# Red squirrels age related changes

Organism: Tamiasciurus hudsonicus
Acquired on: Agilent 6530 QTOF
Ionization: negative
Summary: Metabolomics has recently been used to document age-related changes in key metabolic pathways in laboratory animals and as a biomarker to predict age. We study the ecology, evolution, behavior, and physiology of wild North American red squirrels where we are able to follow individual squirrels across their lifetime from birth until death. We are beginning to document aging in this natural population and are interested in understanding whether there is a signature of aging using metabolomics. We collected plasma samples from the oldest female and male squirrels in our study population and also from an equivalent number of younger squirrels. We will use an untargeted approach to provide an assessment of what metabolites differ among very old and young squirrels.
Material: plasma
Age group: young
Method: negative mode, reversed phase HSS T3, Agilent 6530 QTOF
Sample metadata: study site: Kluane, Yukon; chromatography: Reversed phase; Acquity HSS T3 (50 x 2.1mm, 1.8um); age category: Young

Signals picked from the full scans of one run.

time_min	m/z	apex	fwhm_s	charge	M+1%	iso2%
2.30	140.986	2.2e3	45	-	-	-
2.32	116.044	5.2e3	13	-	-	-
2.34	253.067	1.6e3	8	-	-	-
2.35	172.998	3.0e3	12	-	-	-
2.35	234.989	1.5e3	14	-	-	-
2.35	240.912	1.3e3	12	-	-	-
2.36	283.069	1.3e3	7	-	-	-
2.41	270.120	1.6e3	11	-	-	-
2.46	174.956	3.9e3	37	-	-	-
2.48	197.026	1.5e3	6	-	-	-
2.48	365.018	1.3e3	17	-	-	-
2.49	217.030	3.1e3	4	-	-	-
2.49	292.140	1.5e3	2	-	-	-
2.49	275.056	1.5e3	3	-	-	-
2.50	289.944	4.3e3	3	-	-	-
2.50	293.054	3.9e3	5	-	-	-
2.50	291.941	2.7e3	3	-	-	-
2.50	207.046	1.8e3	2	-	-	-
2.51	203.002	4.7e3	4	-	-	-
2.51	564.192	4.3e3	3	1	34	-
2.51	683.265	3.6e3	3	1	43	-
2.51	294.031	2.7e3	8	-	-	-
2.51	300.046	2.6e3	8	-	-	-
2.51	445.119	2.0e3	4	-	-	-
2.51	419.044	2.0e3	3	1	36	36
2.51	712.218	1.6e3	2	-	-	-
2.51	232.975	1.5e3	6	-	-	-
2.51	284.018	2.3e3	8	-	-	-
2.51	200.049	2.3e3	8	-	-	-
2.51	326.911	1.6e3	3	-	-	-
2.51	276.085	1.5e3	8	-	-	-
2.51	324.914	1.3e3	4	-	-	-
2.52	222.030	6.7e3	8	-	-	-
2.52	224.027	2.6e3	8	-	-	-
2.53	419.115	2.5e3	8	-	-	-
2.53	538.194	1.3e3	6	-	-	-
2.54	245.113	2.4e3	7	-	-	-
2.54	290.018	1.3e3	7	-	-	-
2.56	376.047	3.6e3	5	1	24	-
2.56	147.046	3.1e3	6	1	17	-
2.56	329.149	1.5e3	6	-	-	-
2.57	400.962	4.2e3	6	-	-	-
2.57	413.104	2.0e3	7	-	-	-
2.57	429.074	1.4e3	7	1	33	-
2.58	109.029	5.5e3	6	1	9	-
2.58	260.059	3.6e3	8	-	-	-
2.58	419.120	2.2e3	6	1	33	-
2.58	304.115	1.3e3	5	-	-	-
2.59	237.067	2.0e3	10	-	-	-
2.60	310.002	1.5e3	9	-	-	-
2.61	246.945	2.3e3	10	-	-	-
2.61	141.014	1.3e3	5	-	-	-
2.61	235.073	1.3e3	10	-	-	-
2.62	144.066	7.3e3	9	-	-	-
2.63	367.124	1.4e3	6	-	-	-
2.63	129.018	1.3e3	13	-	-	-
2.64	256.972	2.6e3	14	-	-	-
2.65	120.996	2.6e3	6	-	-	-
2.65	207.050	1.8e3	45	-	-	-
2.66	216.981	2.8e3	18	-	-	-
2.68	131.035	7.3e3	9	1	7	-
2.74	130.087	1.7e3	10	-	-	-
2.75	164.943	2.3e3	11	-	-	-
2.75	190.928	1.7e3	55	-	-	-
2.75	157.012	1.5e3	58	-	-	-
2.76	257.819	2.7e3	27	-	-	-
2.77	430.155	1.6e3	10	1	27	47
2.79	313.057	4.7e3	5	1	18	-
2.79	164.938	1.5e3	4	-	-	-
2.81	171.066	1.9e3	14	1	17	-
2.82	178.977	2.0e3	61	-	-	-
2.83	287.088	5.6e3	5	1	13	-
2.83	277.060	4.2e3	5	1	15	36
2.84	241.082	2.0e3	7	-	-	-
2.86	160.842	8.2e3	56	1	6	-
2.86	215.030	2.0e3	11	-	-	-
2.89	162.839	8.0e3	56	-	-	-
2.89	223.029	2.2e3	6	-	-	-
2.89	87.046	1.8e3	6	-	-	-
2.90	291.016	1.7e3	11	-	-	-
2.91	164.940	1.8e3	14	-	-	-
2.91	301.055	1.5e3	5	-	-	-
2.91	164.836	2.5e3	49	-	-	-
2.96	225.064	1.5e3	9	-	-	-
2.97	73.030	2.2e3	8	-	-	-
2.98	174.956	5.2e3	36	-	-	-
2.98	145.051	3.2e3	15	-	-	-
3.01	161.081	7.1e3	7	-	-	-
3.05	156.066	6.0e3	9	-	-	-
3.05	59.015	2.4e3	6	-	-	-
3.06	185.042	4.1e3	10	-	-	-
3.06	130.087	2.8e3	8	-	-	-
3.08	241.920	1.3e3	7	-	-	-
3.10	118.058	1.5e3	12	-	-	-
3.11	194.045	2.2e3	5	-	-	-
3.11	343.068	1.3e3	4	-	-	-
3.11	87.046	1.4e3	6	-	-	-
3.14	205.839	2.0e3	55	-	-	-
3.14	315.071	1.4e3	6	-	-	-
3.15	380.164	1.7e3	5	-	-	-
